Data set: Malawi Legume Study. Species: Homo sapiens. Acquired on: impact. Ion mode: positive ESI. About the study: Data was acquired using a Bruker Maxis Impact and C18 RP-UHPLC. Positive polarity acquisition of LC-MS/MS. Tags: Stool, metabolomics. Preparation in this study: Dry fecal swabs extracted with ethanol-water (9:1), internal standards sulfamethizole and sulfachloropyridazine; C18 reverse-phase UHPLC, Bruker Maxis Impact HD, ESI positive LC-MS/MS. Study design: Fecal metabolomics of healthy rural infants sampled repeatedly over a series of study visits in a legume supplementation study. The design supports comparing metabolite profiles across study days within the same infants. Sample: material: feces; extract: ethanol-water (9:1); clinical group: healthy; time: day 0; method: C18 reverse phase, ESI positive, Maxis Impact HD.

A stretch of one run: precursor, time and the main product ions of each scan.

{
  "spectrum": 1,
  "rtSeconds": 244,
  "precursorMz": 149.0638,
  "peaks": [[103.038, 5], [103.054, 6], [105.042, 9], [128.996, 7], [132.003, 6], [147.050, 12], [149.061, 100]]
}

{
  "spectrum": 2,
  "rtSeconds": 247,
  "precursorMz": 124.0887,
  "peaks": [[83.062, 6], [84.957, 5], [95.084, 9], [102.948, 6], [108.066, 6], [112.036, 5], [117.959, 5], [124.087, 100]]
}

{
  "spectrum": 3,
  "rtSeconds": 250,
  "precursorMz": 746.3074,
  "peaks": [[210.123, 10], [225.054, 10], [269.131, 13], [297.122, 54], [298.127, 33], [383.220, 10], [425.201, 9], [465.222, 10], [525.261, 9], [583.254, 100], [584.214, 10], [584.253, 24], [585.260, 9], [625.261, 9]]
}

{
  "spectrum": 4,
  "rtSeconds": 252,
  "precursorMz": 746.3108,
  "peaks": [[213.110, 8], [297.126, 66], [298.131, 7], [299.143, 11], [348.081, 7], [417.210, 7], [538.252, 7], [583.151, 10], [583.193, 19], [583.255, 100], [584.254, 34], [665.769, 7], [739.701, 7], [746.308, 63]]
}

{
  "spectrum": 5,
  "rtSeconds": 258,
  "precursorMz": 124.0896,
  "peaks": [[83.061, 8], [96.044, 6], [115.941, 5], [124.086, 100]]
}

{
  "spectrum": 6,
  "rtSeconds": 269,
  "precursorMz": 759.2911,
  "peaks": [[211.109, 9], [237.106, 13], [239.115, 12], [269.130, 14], [297.127, 73], [298.125, 33], [475.168, 11], [495.233, 13], [583.147, 14], [583.251, 100], [584.258, 54], [585.264, 12], [697.006, 10], [759.283, 69]]
}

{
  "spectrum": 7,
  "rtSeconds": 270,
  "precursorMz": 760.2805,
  "peaks": [[140.071, 17], [194.964, 9], [297.125, 76], [298.095, 9], [298.122, 10], [299.141, 8], [391.090, 8], [540.247, 9], [583.251, 100], [584.226, 17], [584.274, 32], [585.251, 14], [673.019, 9], [760.291, 43]]
}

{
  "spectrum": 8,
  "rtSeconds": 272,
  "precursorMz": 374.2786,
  "peaks": [[145.100, 6], [157.100, 5], [159.118, 9], [185.132, 5], [199.149, 6], [213.163, 7], [239.178, 10], [245.156, 7], [254.204, 6], [273.184, 5], [337.258, 6], [355.264, 100], [356.267, 36], [374.279, 8]]
}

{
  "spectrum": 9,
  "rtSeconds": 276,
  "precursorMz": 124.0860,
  "peaks": [[81.067, 7], [82.002, 5], [124.085, 100]]
}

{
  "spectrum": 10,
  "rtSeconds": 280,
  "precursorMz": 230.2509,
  "peaks": [[150.076, 6], [155.977, 6], [171.014, 10], [171.059, 9], [173.018, 5], [176.101, 6], [193.158, 7], [199.068, 6], [200.046, 5], [212.027, 6], [212.240, 5], [213.043, 5], [219.931, 8], [230.250, 100]]
}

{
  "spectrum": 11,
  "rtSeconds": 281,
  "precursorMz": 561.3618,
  "peaks": [[117.092, 8], [145.101, 7], [194.043, 10], [250.041, 10], [255.205, 7], [280.967, 7], [298.912, 8], [435.941, 8], [464.287, 7], [469.071, 7], [480.866, 9], [502.978, 8], [559.310, 8], [561.365, 100]]
}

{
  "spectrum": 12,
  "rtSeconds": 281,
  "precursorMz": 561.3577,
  "peaks": [[168.967, 10], [172.948, 11], [257.079, 9], [336.989, 12], [367.326, 11], [406.266, 13], [413.972, 11], [451.328, 9], [508.584, 11], [536.004, 10], [549.061, 10], [558.409, 10], [559.418, 10], [561.361, 100]]
}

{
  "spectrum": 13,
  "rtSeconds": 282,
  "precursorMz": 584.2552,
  "peaks": [[78.031, 9], [199.024, 8], [219.092, 8], [223.124, 8], [238.095, 10], [259.755, 13], [269.127, 8], [297.127, 100], [298.132, 14], [303.148, 8], [314.132, 8], [342.034, 8], [387.154, 8], [584.262, 48]]
}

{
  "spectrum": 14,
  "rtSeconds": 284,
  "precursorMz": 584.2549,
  "peaks": [[190.092, 8], [199.022, 11], [237.109, 12], [271.107, 13], [271.173, 10], [279.110, 12], [284.120, 9], [297.129, 100], [297.182, 9], [298.128, 13], [299.142, 9], [448.017, 8], [478.065, 8], [584.263, 58]]
}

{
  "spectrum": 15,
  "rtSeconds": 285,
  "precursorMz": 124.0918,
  "peaks": [[83.059, 20], [84.045, 6], [84.960, 6], [108.044, 6], [124.088, 100]]
}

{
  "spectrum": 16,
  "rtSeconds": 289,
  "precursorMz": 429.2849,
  "peaks": [[133.066, 8], [150.076, 8], [161.008, 13], [166.128, 8], [289.064, 10], [326.894, 8], [330.676, 9], [346.154, 8], [360.958, 10], [386.011, 10], [387.241, 7], [389.931, 8], [427.359, 8], [429.281, 100]]
}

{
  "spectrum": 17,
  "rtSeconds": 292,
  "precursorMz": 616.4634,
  "peaks": [[117.089, 100], [175.132, 29], [233.178, 34], [238.967, 28], [245.939, 76], [246.919, 28], [267.949, 37], [274.935, 30], [289.943, 50], [383.333, 56], [393.957, 42], [540.003, 69], [558.013, 39], [616.457, 89]]
}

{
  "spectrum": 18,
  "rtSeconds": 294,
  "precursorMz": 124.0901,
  "peaks": [[83.048, 8], [90.947, 5], [107.057, 6], [124.087, 100]]
}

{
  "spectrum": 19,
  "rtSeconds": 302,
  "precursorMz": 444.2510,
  "peaks": [[179.080, 7], [328.103, 5], [355.109, 22], [356.111, 10], [359.090, 5], [371.152, 4], [372.162, 6], [385.163, 8], [399.172, 100], [400.171, 25], [413.186, 14], [414.189, 6], [415.203, 5], [442.246, 5]]
}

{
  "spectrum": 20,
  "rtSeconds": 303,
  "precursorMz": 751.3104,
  "peaks": [[161.010, 6], [164.945, 6], [319.083, 7], [369.079, 6], [385.017, 6], [437.144, 12], [437.193, 100], [438.193, 32], [439.205, 6], [562.870, 6], [642.685, 6], [654.747, 6], [663.127, 6], [712.068, 8]]
}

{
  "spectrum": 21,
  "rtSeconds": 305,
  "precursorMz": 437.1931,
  "peaks": [[138.999, 3], [223.063, 3], [263.185, 5], [285.115, 3], [299.141, 3], [305.101, 4], [349.046, 4], [354.012, 3], [372.986, 3], [374.999, 4], [392.174, 3], [393.071, 3], [435.207, 3], [437.194, 100]]
}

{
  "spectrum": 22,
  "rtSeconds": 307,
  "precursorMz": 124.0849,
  "peaks": [[83.058, 6], [84.958, 5], [124.088, 100]]
}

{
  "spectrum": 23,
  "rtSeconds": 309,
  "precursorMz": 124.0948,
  "peaks": [[82.063, 100], [95.027, 85]]
}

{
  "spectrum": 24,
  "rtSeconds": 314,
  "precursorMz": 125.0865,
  "peaks": [[84.042, 21], [84.958, 100], [102.971, 46], [109.881, 39], [125.085, 55]]
}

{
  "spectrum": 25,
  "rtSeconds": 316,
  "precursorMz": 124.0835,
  "peaks": [[81.072, 7], [84.044, 6], [84.939, 5], [124.086, 100]]
}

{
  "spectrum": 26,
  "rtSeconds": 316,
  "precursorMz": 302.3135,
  "peaks": [[106.051, 6], [133.074, 10], [140.066, 7], [162.036, 7], [179.045, 6], [201.169, 9], [251.921, 10], [258.281, 9], [265.100, 8], [273.219, 12], [280.288, 8], [296.178, 10], [300.268, 9], [302.309, 100]]
}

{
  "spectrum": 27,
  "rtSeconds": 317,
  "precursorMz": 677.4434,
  "peaks": [[151.158, 10], [200.021, 9], [243.106, 8], [300.145, 10], [320.004, 9], [323.016, 9], [337.110, 14], [365.144, 9], [406.432, 7], [447.155, 10], [569.628, 11], [589.364, 8], [675.554, 11], [677.445, 100]]
}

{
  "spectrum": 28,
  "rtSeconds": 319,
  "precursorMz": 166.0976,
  "peaks": [[84.963, 12], [106.958, 8], [124.085, 28], [125.089, 5], [144.000, 6], [148.084, 5], [149.068, 9], [151.001, 7], [155.057, 8], [162.009, 6], [166.097, 100]]
}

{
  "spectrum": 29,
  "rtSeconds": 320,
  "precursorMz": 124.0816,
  "peaks": [[108.071, 85], [114.051, 100], [121.038, 81]]
}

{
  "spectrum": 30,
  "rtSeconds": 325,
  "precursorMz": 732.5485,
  "peaks": [[117.089, 54], [140.996, 17], [175.135, 26], [184.074, 32], [214.940, 17], [218.991, 21], [233.168, 17], [313.154, 15], [350.246, 23], [469.025, 15], [609.006, 19], [677.374, 17], [728.394, 22], [732.547, 100]]
}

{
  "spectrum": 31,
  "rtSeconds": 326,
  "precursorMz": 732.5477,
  "peaks": [[99.079, 14], [117.092, 36], [175.133, 43], [184.073, 25], [233.177, 14], [291.211, 20], [371.158, 9], [501.959, 12], [555.900, 9], [603.348, 11], [706.168, 9], [715.519, 31], [716.544, 11], [732.553, 100]]
}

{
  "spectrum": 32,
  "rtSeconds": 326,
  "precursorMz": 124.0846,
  "peaks": [[90.946, 6], [121.024, 6], [124.088, 100]]
}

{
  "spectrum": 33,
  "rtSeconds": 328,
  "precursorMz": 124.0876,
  "peaks": [[123.054, 4], [123.092, 16], [124.034, 5], [124.087, 100]]
}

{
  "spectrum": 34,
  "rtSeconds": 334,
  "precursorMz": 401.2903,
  "peaks": [[99.008, 5], [101.106, 6], [143.039, 7], [161.134, 5], [187.100, 6], [199.014, 6], [240.022, 6], [299.932, 6], [322.903, 7], [353.120, 7], [356.433, 5], [379.066, 13], [399.310, 12], [401.291, 100]]
}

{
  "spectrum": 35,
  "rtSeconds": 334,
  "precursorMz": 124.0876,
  "peaks": [[108.091, 4], [124.087, 100]]
}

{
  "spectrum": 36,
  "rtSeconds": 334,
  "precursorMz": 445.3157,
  "peaks": [[103.042, 9], [140.995, 7], [164.934, 6], [179.067, 7], [212.921, 7], [259.078, 12], [267.943, 7], [356.958, 7], [375.891, 11], [391.695, 7], [443.236, 22], [443.299, 8], [443.334, 11], [445.314, 100]]
}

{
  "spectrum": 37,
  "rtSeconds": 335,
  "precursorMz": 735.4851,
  "peaks": [[164.046, 8], [208.891, 9], [216.963, 8], [277.016, 8], [353.159, 10], [428.325, 9], [444.681, 9], [451.164, 9], [529.056, 8], [553.247, 10], [647.813, 11], [684.236, 12], [732.349, 9], [735.484, 100]]
}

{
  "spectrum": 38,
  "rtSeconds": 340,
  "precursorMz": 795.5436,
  "peaks": [[153.030, 2], [366.819, 2], [421.223, 2], [463.946, 2], [465.167, 2], [517.781, 2], [545.302, 2], [586.897, 2], [630.986, 2], [777.076, 2], [788.173, 2], [791.594, 4], [793.388, 2], [795.547, 100]]
}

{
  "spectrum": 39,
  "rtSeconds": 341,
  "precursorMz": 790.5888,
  "peaks": [[117.093, 91], [158.087, 25], [166.052, 26], [168.042, 43], [169.043, 24], [175.135, 41], [185.072, 23], [309.094, 23], [557.892, 27], [599.430, 23], [642.188, 27], [647.330, 23], [773.540, 34], [790.598, 100]]
}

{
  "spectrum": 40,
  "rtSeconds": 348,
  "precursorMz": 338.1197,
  "peaks": [[125.032, 91], [180.097, 58], [203.005, 48], [209.115, 64], [219.076, 76], [277.170, 48], [279.007, 52], [283.200, 100], [292.903, 55], [299.205, 70], [313.186, 79]]
}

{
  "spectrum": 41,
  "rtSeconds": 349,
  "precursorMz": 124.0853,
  "peaks": [[84.043, 4], [107.059, 4], [120.026, 3], [124.087, 100]]
}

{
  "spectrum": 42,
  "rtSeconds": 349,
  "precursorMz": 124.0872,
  "peaks": [[115.965, 2], [124.088, 100]]
}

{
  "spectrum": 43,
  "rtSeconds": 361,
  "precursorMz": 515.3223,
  "peaks": [[101.058, 6], [214.011, 5], [240.033, 5], [337.114, 5], [376.794, 6], [433.235, 6], [440.190, 7], [442.003, 5], [460.044, 6], [462.550, 9], [473.162, 6], [508.200, 5], [513.226, 10], [515.320, 100]]
}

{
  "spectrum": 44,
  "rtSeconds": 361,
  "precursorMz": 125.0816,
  "peaks": [[84.043, 100], [84.056, 84], [107.088, 76], [108.076, 100]]
}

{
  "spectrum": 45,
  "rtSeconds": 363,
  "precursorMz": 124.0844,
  "peaks": [[83.056, 7], [84.045, 6], [107.060, 5], [118.037, 7], [120.982, 3], [124.087, 100]]
}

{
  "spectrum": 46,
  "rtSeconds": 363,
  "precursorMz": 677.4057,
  "peaks": [[87.042, 9], [120.083, 8], [212.981, 8], [311.208, 9], [325.208, 9], [337.105, 17], [351.812, 9], [360.931, 8], [365.140, 14], [411.951, 9], [538.509, 10], [632.381, 11], [674.521, 13], [677.406, 100]]
}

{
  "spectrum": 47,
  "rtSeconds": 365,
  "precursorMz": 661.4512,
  "peaks": [[154.914, 7], [160.047, 11], [203.023, 7], [229.154, 7], [324.897, 10], [417.798, 7], [437.317, 7], [503.318, 11], [541.017, 10], [542.958, 7], [615.422, 11], [616.960, 8], [640.039, 7], [661.450, 100]]
}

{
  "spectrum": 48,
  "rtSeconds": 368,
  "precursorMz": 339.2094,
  "peaks": [[135.114, 4], [137.097, 5], [168.073, 4], [174.100, 4], [227.087, 7], [237.113, 4], [267.264, 4], [275.189, 5], [282.086, 5], [283.148, 10], [325.651, 4], [337.106, 100], [337.232, 5], [339.206, 8]]
}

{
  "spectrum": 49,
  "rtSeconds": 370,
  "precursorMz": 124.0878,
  "peaks": [[83.055, 3], [84.054, 2], [86.065, 4], [124.088, 100]]
}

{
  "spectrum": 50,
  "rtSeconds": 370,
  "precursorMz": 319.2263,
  "peaks": [[97.102, 9], [135.025, 8], [184.074, 11], [192.021, 7], [192.940, 7], [199.099, 7], [216.099, 7], [240.100, 6], [273.181, 7], [297.163, 7], [303.140, 6], [310.876, 7], [317.217, 11], [319.224, 100]]
}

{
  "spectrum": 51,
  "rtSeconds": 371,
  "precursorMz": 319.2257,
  "peaks": [[154.946, 6], [167.084, 11], [190.975, 5], [196.100, 9], [201.169, 5], [213.115, 10], [223.218, 5], [251.978, 5], [277.210, 6], [301.290, 7], [319.224, 100]]
}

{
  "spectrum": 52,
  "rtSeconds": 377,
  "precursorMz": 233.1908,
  "peaks": [[115.055, 7], [119.023, 7], [126.853, 7], [131.080, 8], [135.115, 5], [160.089, 5], [180.009, 4], [207.002, 6], [215.106, 5], [217.156, 4], [218.165, 8], [227.099, 5], [233.194, 100]]
}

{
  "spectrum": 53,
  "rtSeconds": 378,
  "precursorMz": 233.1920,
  "peaks": [[134.012, 4], [135.121, 4], [149.081, 5], [161.102, 5], [175.110, 5], [187.111, 5], [188.127, 4], [202.144, 9], [204.125, 6], [209.074, 4], [210.962, 4], [217.161, 11], [229.215, 5], [233.194, 100]]
}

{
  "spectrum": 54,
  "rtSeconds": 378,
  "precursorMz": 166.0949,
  "peaks": [[84.960, 5], [120.079, 8], [124.089, 82], [125.072, 17], [125.087, 10], [138.089, 5], [138.996, 6], [143.998, 17], [148.092, 5], [162.007, 5], [166.099, 100]]
}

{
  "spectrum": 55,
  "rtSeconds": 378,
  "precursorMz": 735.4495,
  "peaks": [[133.088, 9], [184.077, 40], [199.096, 9], [240.966, 11], [241.107, 7], [313.276, 9], [415.253, 8], [548.343, 8], [631.403, 11], [644.760, 7], [731.470, 13], [731.534, 10], [732.544, 15], [735.455, 100]]
}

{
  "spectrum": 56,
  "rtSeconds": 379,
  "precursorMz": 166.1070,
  "peaks": [[84.957, 51], [85.042, 12], [107.060, 15], [124.048, 15], [124.087, 100], [125.070, 24], [125.088, 26], [125.986, 14], [126.083, 12], [148.080, 28]]
}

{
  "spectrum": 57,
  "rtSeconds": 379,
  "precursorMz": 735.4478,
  "peaks": [[104.106, 9], [177.112, 7], [184.074, 31], [204.085, 16], [371.197, 10], [397.165, 7], [433.862, 9], [443.223, 9], [485.267, 7], [592.550, 8], [680.987, 9], [689.452, 27], [732.542, 11], [735.451, 100]]
}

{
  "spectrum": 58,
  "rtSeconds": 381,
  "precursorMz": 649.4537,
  "peaks": [[165.078, 8], [230.052, 10], [250.945, 8], [265.269, 9], [317.068, 16], [318.071, 8], [325.166, 8], [337.105, 51], [338.105, 11], [423.936, 10], [481.267, 11], [542.932, 8], [646.821, 11], [649.448, 100]]
}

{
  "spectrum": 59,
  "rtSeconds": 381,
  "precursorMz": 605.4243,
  "peaks": [[89.057, 6], [90.063, 6], [258.926, 8], [261.031, 7], [311.884, 6], [315.141, 6], [341.318, 15], [341.921, 7], [422.282, 8], [429.330, 6], [452.238, 8], [518.371, 6], [602.480, 7], [605.420, 100]]
}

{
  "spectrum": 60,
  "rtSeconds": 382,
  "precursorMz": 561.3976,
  "peaks": [[124.999, 5], [135.096, 5], [140.073, 7], [219.127, 6], [253.105, 5], [283.151, 5], [297.912, 5], [350.233, 5], [373.249, 12], [461.139, 6], [546.641, 5], [559.409, 7], [559.531, 5], [561.399, 100]]
}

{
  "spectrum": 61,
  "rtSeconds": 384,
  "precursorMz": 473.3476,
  "peaks": [[117.086, 8], [155.010, 8], [157.008, 8], [158.123, 7], [183.094, 8], [200.919, 6], [200.948, 7], [270.973, 7], [285.239, 7], [293.145, 7], [431.133, 7], [450.893, 7], [471.326, 7], [473.350, 100]]
}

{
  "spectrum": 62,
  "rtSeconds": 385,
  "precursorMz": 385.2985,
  "peaks": [[85.031, 68], [112.990, 68], [125.020, 39], [255.115, 39], [271.165, 39], [283.216, 61], [315.220, 39], [328.000, 68], [342.152, 44], [357.231, 56], [369.272, 54], [383.216, 54], [383.271, 100]]
}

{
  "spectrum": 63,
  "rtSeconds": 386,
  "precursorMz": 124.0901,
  "peaks": [[84.961, 3], [112.040, 2], [124.087, 100]]
}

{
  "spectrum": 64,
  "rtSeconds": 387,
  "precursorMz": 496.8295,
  "peaks": [[86.101, 13], [104.108, 33], [105.109, 12], [124.999, 7], [136.842, 11], [173.028, 7], [184.075, 100], [185.077, 7], [252.099, 6], [289.877, 5], [313.275, 7], [373.209, 6], [405.356, 8], [496.833, 37]]
}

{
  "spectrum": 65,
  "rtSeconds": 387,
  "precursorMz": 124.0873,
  "peaks": [[83.060, 5], [124.087, 100]]
}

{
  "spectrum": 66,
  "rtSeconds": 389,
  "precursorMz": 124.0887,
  "peaks": [[83.061, 2], [124.087, 100]]
}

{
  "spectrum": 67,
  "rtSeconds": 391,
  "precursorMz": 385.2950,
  "peaks": [[88.109, 6], [145.105, 5], [147.117, 8], [181.011, 6], [225.069, 5], [246.922, 5], [269.095, 7], [295.233, 6], [322.313, 6], [341.195, 6], [350.091, 9], [356.244, 11], [373.225, 7], [385.295, 100]]
}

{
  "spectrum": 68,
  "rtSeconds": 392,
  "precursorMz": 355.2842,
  "peaks": [[145.101, 14], [157.076, 9], [184.071, 7], [211.062, 8], [220.017, 7], [238.854, 7], [245.073, 8], [251.271, 5], [267.135, 5], [287.166, 8], [293.212, 9], [299.274, 11], [331.308, 14], [355.285, 100]]
}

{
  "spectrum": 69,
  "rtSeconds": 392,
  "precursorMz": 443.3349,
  "peaks": [[87.047, 7], [90.977, 6], [133.080, 5], [144.955, 5], [235.148, 7], [251.125, 5], [259.036, 5], [267.159, 5], [276.023, 7], [313.269, 5], [355.105, 5], [387.188, 5], [422.822, 8], [443.338, 100]]
}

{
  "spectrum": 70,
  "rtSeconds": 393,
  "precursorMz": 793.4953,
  "peaks": [[87.043, 8], [104.110, 5], [184.076, 9], [343.181, 6], [376.225, 6], [431.682, 8], [459.244, 8], [538.518, 6], [604.484, 6], [645.831, 6], [748.490, 7], [750.547, 6], [751.887, 6], [793.493, 100]]
}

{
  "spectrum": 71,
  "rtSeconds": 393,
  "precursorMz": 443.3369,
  "peaks": [[80.945, 4], [128.951, 5], [137.096, 4], [140.069, 4], [142.939, 5], [181.125, 4], [225.129, 4], [256.879, 5], [275.051, 5], [296.095, 3], [384.846, 4], [385.045, 4], [404.355, 6], [443.337, 100]]
}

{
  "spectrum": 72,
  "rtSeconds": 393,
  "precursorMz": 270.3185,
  "peaks": [[80.949, 13], [85.102, 5], [111.114, 4], [123.120, 4], [149.078, 4], [210.919, 5], [213.978, 4], [230.141, 3], [242.247, 4], [246.991, 4], [254.975, 3], [270.320, 100]]
}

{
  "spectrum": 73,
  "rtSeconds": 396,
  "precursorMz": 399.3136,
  "peaks": [[85.028, 13], [99.081, 2], [140.896, 4], [142.028, 5], [183.060, 3], [188.062, 3], [257.246, 3], [267.063, 2], [292.039, 2], [365.739, 4], [367.005, 4], [397.113, 2], [399.313, 100]]
}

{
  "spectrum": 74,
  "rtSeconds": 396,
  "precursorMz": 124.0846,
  "peaks": [[83.029, 3], [84.056, 3], [107.063, 3], [120.981, 2], [124.088, 100]]
}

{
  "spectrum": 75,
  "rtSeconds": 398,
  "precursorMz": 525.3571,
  "peaks": [[77.070, 12], [117.094, 20], [133.088, 11], [184.075, 18], [184.986, 11], [195.022, 11], [283.171, 12], [289.073, 11], [339.284, 17], [340.275, 11], [341.305, 20], [421.255, 14], [508.310, 16], [525.357, 100]]
}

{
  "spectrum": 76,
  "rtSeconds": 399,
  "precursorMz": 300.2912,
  "peaks": [[138.906, 7], [154.946, 8], [163.110, 6], [186.107, 8], [201.135, 7], [212.098, 11], [217.078, 7], [250.162, 9], [253.142, 9], [279.050, 7], [280.223, 6], [283.186, 14], [285.079, 6], [300.295, 100]]
}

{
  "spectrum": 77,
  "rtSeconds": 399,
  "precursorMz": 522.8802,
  "peaks": [[123.116, 49], [134.088, 49], [138.077, 59], [183.215, 48], [184.077, 100], [212.952, 52], [233.178, 49], [286.958, 54], [341.310, 90], [374.155, 49], [421.290, 51], [477.929, 61], [520.273, 54], [521.285, 71]]
}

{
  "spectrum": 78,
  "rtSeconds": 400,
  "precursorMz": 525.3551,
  "peaks": [[89.057, 9], [117.079, 10], [176.845, 8], [184.077, 11], [186.123, 17], [215.150, 14], [284.318, 9], [339.300, 12], [341.303, 35], [508.318, 12], [509.419, 25], [510.418, 9], [523.232, 9], [525.356, 100]]
}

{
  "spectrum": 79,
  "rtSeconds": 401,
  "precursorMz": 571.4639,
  "peaks": [[89.060, 21], [104.105, 9], [133.086, 37], [327.206, 13], [328.199, 10], [337.104, 8], [371.230, 100], [372.233, 20], [422.833, 8], [516.263, 9], [553.440, 35], [569.308, 10], [569.342, 8], [571.467, 42]]
}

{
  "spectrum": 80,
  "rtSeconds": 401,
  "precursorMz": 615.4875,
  "peaks": [[89.060, 40], [133.088, 61], [179.013, 33], [208.900, 28], [265.034, 29], [275.957, 34], [327.191, 31], [337.107, 53], [415.253, 100], [486.978, 29], [518.071, 31], [571.926, 33], [597.470, 29], [615.482, 46]]
}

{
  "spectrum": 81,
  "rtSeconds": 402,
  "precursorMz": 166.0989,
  "peaks": [[84.049, 9], [84.063, 7], [109.077, 8], [124.088, 75], [125.077, 5], [125.092, 7], [149.080, 8], [150.059, 5], [150.086, 6], [166.099, 100]]
}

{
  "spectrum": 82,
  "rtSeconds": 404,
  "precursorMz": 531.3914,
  "peaks": [[97.073, 3], [206.230, 3], [223.137, 3], [254.895, 3], [318.659, 4], [328.186, 6], [329.210, 3], [337.876, 3], [400.271, 3], [452.756, 4], [467.230, 3], [528.243, 3], [529.121, 2], [531.389, 100]]
}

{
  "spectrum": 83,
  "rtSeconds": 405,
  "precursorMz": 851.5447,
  "peaks": [[169.959, 5], [171.008, 5], [177.005, 5], [340.208, 6], [385.280, 5], [492.857, 6], [581.250, 5], [747.503, 5], [805.524, 16], [847.527, 6], [847.577, 16], [848.587, 10], [850.033, 5], [851.539, 100]]
}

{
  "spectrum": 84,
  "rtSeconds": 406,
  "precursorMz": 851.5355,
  "peaks": [[87.043, 12], [310.023, 7], [378.790, 6], [517.300, 6], [659.434, 7], [763.240, 8], [805.540, 11], [806.579, 9], [830.291, 6], [847.581, 7], [848.578, 12], [849.588, 7], [849.733, 8], [851.541, 100]]
}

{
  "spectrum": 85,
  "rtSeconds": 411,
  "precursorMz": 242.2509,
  "peaks": [[83.083, 10], [85.099, 8], [140.997, 9], [173.983, 8], [194.046, 10], [217.972, 9], [242.248, 100]]
}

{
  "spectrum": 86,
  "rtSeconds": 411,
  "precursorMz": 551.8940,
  "peaks": [[88.036, 61], [117.089, 98], [128.955, 47], [135.090, 78], [175.032, 51], [186.126, 53], [187.128, 59], [194.936, 63], [233.179, 82], [380.999, 49], [499.318, 59], [526.028, 59], [532.412, 100], [543.383, 53]]
}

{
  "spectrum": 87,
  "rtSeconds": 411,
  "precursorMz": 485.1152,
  "peaks": [[162.116, 9], [172.094, 6], [184.081, 8], [193.992, 6], [285.031, 7], [299.096, 6], [310.292, 9], [322.211, 6], [337.073, 6], [341.303, 17], [342.312, 7], [482.325, 21], [483.369, 14], [485.119, 100]]
}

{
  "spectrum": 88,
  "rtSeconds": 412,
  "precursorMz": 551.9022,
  "peaks": [[81.032, 69], [117.092, 100], [175.010, 19], [175.129, 57], [186.132, 23], [215.146, 31], [244.169, 46], [253.972, 21], [337.123, 19], [401.870, 21], [491.217, 21], [505.363, 19], [508.019, 21], [517.146, 21]]
}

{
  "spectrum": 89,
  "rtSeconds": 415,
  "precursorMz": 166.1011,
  "peaks": [[84.035, 3], [84.962, 7], [108.085, 3], [124.022, 6], [124.089, 65], [125.067, 3], [125.091, 7], [147.093, 2], [148.089, 3], [149.070, 3], [150.052, 5], [166.098, 100]]
}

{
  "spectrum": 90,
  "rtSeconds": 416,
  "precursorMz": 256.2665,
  "peaks": [[88.074, 9], [102.092, 5], [115.040, 5], [121.102, 5], [134.106, 8], [144.125, 8], [145.967, 7], [152.968, 5], [175.119, 9], [197.191, 5], [201.093, 7], [215.986, 6], [235.108, 11], [256.263, 100]]
}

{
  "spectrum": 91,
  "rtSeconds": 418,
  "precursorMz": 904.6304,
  "peaks": [[87.045, 100], [203.124, 14], [234.108, 12], [312.082, 12], [435.032, 12], [440.752, 15], [469.249, 14], [547.388, 12], [650.594, 12], [650.667, 16], [661.792, 12], [715.837, 16], [865.580, 13], [904.625, 86]]
}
